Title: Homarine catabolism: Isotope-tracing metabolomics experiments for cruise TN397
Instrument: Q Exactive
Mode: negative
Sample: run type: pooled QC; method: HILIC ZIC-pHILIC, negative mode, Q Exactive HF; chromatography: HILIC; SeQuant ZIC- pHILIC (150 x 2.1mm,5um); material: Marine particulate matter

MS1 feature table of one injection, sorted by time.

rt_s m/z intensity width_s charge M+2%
1166 119.0353 7.2e4 20 - -
1166 146.0464 7.0e4 9 - -
1166 89.9797 5.2e4 26 - -
1166 135.0384 5.1e4 8 - -
1166 153.0298 4.9e4 23 - -
1167 124.0392 5.4e4 35 - -
1168 94.0287 2.1e5 24 - -
1168 61.0270 1.0e5 17 - -
1168 124.0587 4.8e4 18 - -
1168 109.9410 4.4e4 9 - -
1168 164.0570 4.4e4 9 - -
1169 156.9423 7.3e4 73 - -
1169 243.0999 6.3e4 56 - -
1170 61.0038 7.3e4 25 - -
1171 174.0667 1.2e5 6 - -
1171 230.1047 6.3e4 17 - -
1171 208.9496 6.3e4 25 - -
1171 93.0002 5.6e4 34 - -
1172 97.0396 5.0e5 213 - -
1172 101.0597 1.7e5 63 - -
1172 214.0807 7.7e4 16 - -
1172 170.0465 6.7e4 34 - -
1172 168.0408 5.4e4 8 - -
1172 126.0187 5.3e4 23 - -
1172 68.0243 5.3e4 9 - -
1172 207.9530 5.0e4 27 - -
1172 108.0323 4.8e4 14 - -
1173 117.0195 1.2e5 6 - -
1173 213.0737 1.1e5 9 - -
1173 102.0186 5.2e4 29 - -
1173 205.1595 5.1e4 36 - -
1173 82.0481 4.6e4 7 - -
1173 168.0772 4.3e4 36 - -
1175 80.0106 4.7e4 12 - -
1176 61.9982 1.0e5 29 - -
1177 147.0556 7.7e4 26 - -
1177 167.0568 7.6e4 28 - -
1177 153.0661 6.8e4 48 - -
1177 232.0840 6.4e4 18 - -
1177 88.0393 4.4e4 15 - -
1177 226.0736 4.3e4 9 - -
1178 102.9876 6.3e4 46 - -
1181 61.0270 1.0e5 46 - -
1182 61.0361 9.2e4 43 - -
1182 92.9588 5.7e4 22 - -
1183 123.0383 6.9e4 19 - -
1183 127.0139 5.8e4 6 - -
1183 123.0666 5.6e4 20 - -
1183 135.0384 5.4e4 36 - -
1183 131.0817 5.2e4 18 - -
1183 187.0732 4.9e4 15 - -
1183 100.9982 4.8e4 6 - -
1184 122.0713 6.5e4 61 - -
1184 173.1038 2.2e5 23 - -
1184 211.0736 5.3e4 16 - -
1185 157.0114 6.7e4 142 - -
1187 92.0495 1.5e5 125 - -
1187 93.0196 1.2e5 17 - -
1187 68.0242 9.4e4 28 - -
1187 211.9120 6.4e4 10 - -
1187 128.0092 5.5e4 14 - -
1187 212.2354 5.2e4 11 - -
1189 159.0304 9.4e4 5 - -
1189 283.2645 5.1e4 17 - -
1189 255.1001 4.9e4 13 - -
1189 237.0891 4.5e4 8 - -
1190 112.9982 2.0e5 75 - -
1190 210.0592 1.8e5 18 - -
1190 115.0390 1.6e5 114 - -
1190 215.0740 1.4e5 27 - -
1190 61.9982 1.3e5 12 - -
1190 185.0463 6.7e4 72 - -
1190 61.9695 5.1e4 10 - -
1190 158.0546 4.3e4 14 - -
1191 116.0244 3.0e5 65 - -
1191 185.0827 9.2e4 13 - -
1191 149.0348 8.7e4 26 - -
1191 119.0353 7.4e4 35 - -
1191 226.9031 4.4e4 37 - -
1192 61.1154 2.4e5 30 - -
1192 204.0888 1.1e5 19 - -
1192 187.0733 5.3e4 6 - -
1193 84.0444 8.0e4 128 - -
1193 136.0143 5.6e4 25 - -
1193 117.9276 5.1e4 6 - -
1194 91.0210 2.2e5 39 - -
1194 121.0591 5.8e4 45 - -
1195 122.0238 6.3e4 26 - -
1195 99.0077 5.9e4 10 - -
1195 102.0186 5.9e4 31 - -
1195 146.0463 5.6e4 14 - -
1196 125.0347 3.6e5 18 - -
1196 138.0664 3.2e5 18 - -
1196 84.0192 2.6e5 44 - -
1196 119.0241 2.6e5 19 - -
1196 96.0080 2.1e5 45 - -
1196 202.0731 2.0e5 55 - -
1196 138.0300 1.5e5 65 - -
1196 176.0460 8.7e4 37 - -
1196 61.0274 8.5e4 6 - -
1196 203.0934 8.0e4 31 - -
1196 172.0510 7.7e4 29 - -
1196 69.0163 7.0e4 13 - -
1196 88.0393 6.6e4 16 - -
1196 172.0067 5.5e4 17 - -
1196 118.0400 5.4e5 93 - -
1196 133.0510 5.1e5 107 - -
1196 99.0189 4.8e5 106 - -
1196 108.0193 4.8e5 66 - -
1196 107.0433 4.7e5 44 - -
1196 175.0619 4.0e5 46 1 -
1196 89.0134 2.9e5 66 - -
1196 111.0190 2.8e5 61 - -
1196 94.0287 2.8e5 75 - -
1196 198.0782 1.7e5 18 - -
1196 117.0196 1.7e5 6 - -
1196 135.0303 1.6e5 19 - -
1196 135.0667 1.4e5 16 - -
1196 160.0621 1.3e5 17 - -
1196 158.0465 1.2e5 11 - -
1196 169.0513 1.0e5 18 - -
1196 132.0194 1.0e5 38 - -
1196 153.0298 7.2e4 16 - -
1196 203.0570 6.4e4 15 - -
1196 168.0771 6.4e4 8 - -
1196 167.0568 6.4e4 15 - -
1196 127.0140 6.0e4 51 - -
1196 139.0616 6.0e4 27 - -
1196 226.0735 5.9e4 12 - -
1196 217.0727 5.1e4 19 - -
1196 218.0680 4.8e4 23 - -
1196 144.0195 4.7e4 16 - -
1196 239.1052 4.7e4 9 - -
1197 61.0361 1.2e5 50 - -
1197 107.0369 1.1e5 34 - -
1197 176.0572 9.0e4 14 - -
1197 92.9588 6.4e4 57 - -
1197 174.0416 6.0e4 6 - -
1197 109.0033 6.0e4 46 - -
1197 110.0370 5.0e4 7 - -
1197 211.0736 4.8e4 5 - -
1197 220.0836 4.7e4 16 - -
1198 150.9586 7.8e4 75 - -
1198 168.0408 5.5e4 28 - -
1198 230.1049 5.3e4 13 - -
1199 73.0158 4.6e5 16 - -
1199 141.0660 7.0e4 55 - -
1199 137.0541 6.8e4 16 - -
1199 228.0697 6.1e4 31 - -
1199 205.1596 5.0e4 15 - -
1199 113.0234 4.4e4 12 - -
1200 94.0036 1.7e5 14 - -
1200 214.0811 1.1e5 18 - -
1200 176.0823 7.8e4 18 - -
1200 137.0711 4.5e4 18 - -
1201 241.0845 5.8e4 26 - -
1201 92.0260 5.4e4 6 - -
1201 243.1000 5.2e4 17 - -
1201 124.0379 4.7e4 11 - -
1201 82.0481 4.4e4 14 - -
1202 125.0711 5.6e4 114 - -
1203 148.0621 8.1e4 38 - -
1204 219.0884 5.3e4 15 - -
1205 61.0368 8.6e4 5 - -
1205 103.0291 5.0e4 32 - -
1205 215.0938 4.4e4 8 - -
1206 149.9618 6.6e4 40 - -
1206 207.9528 4.3e4 11 - -
1207 61.0041 9.2e4 9 - -
1207 222.9297 6.4e4 96 - -
1208 217.0728 6.0e4 21 - -
1208 89.9797 5.9e4 8 - -
1208 223.0736 4.4e4 7 - -
1208 61.0011 3.8e5 6 - -
1208 104.0243 1.8e5 32 - -
1208 117.0194 1.3e5 6 - -
1208 243.0999 4.6e4 18 - -
1210 94.0400 1.1e5 43 - -
1210 183.0671 9.6e4 12 - -
1210 122.0543 4.4e4 8 - -
1211 115.0390 1.7e5 141 - -
1211 188.0574 1.1e5 15 - -
1211 256.9466 4.5e4 9 - -
1211 160.0702 4.3e4 6 - -
1212 155.0355 7.1e4 18 - -
1212 123.0666 4.4e4 18 - -
1213 115.0291 1.3e5 35 - -
1213 117.0194 1.2e5 5 - -
1213 200.0938 1.0e5 14 - -
1213 230.1048 7.6e4 11 - -
1213 146.0463 7.0e4 6 - -
1213 232.0839 6.9e4 31 - -
1213 199.0735 6.9e4 18 - -
1213 153.0298 5.9e4 13 - -
1213 255.1001 5.4e4 11 - -
1213 144.0196 4.9e4 17 - -
1213 139.0140 4.9e4 16 - -
1213 164.0570 4.9e4 11 - -
1213 178.0728 4.5e4 12 - -
1214 135.9442 3.5e5 112 - -
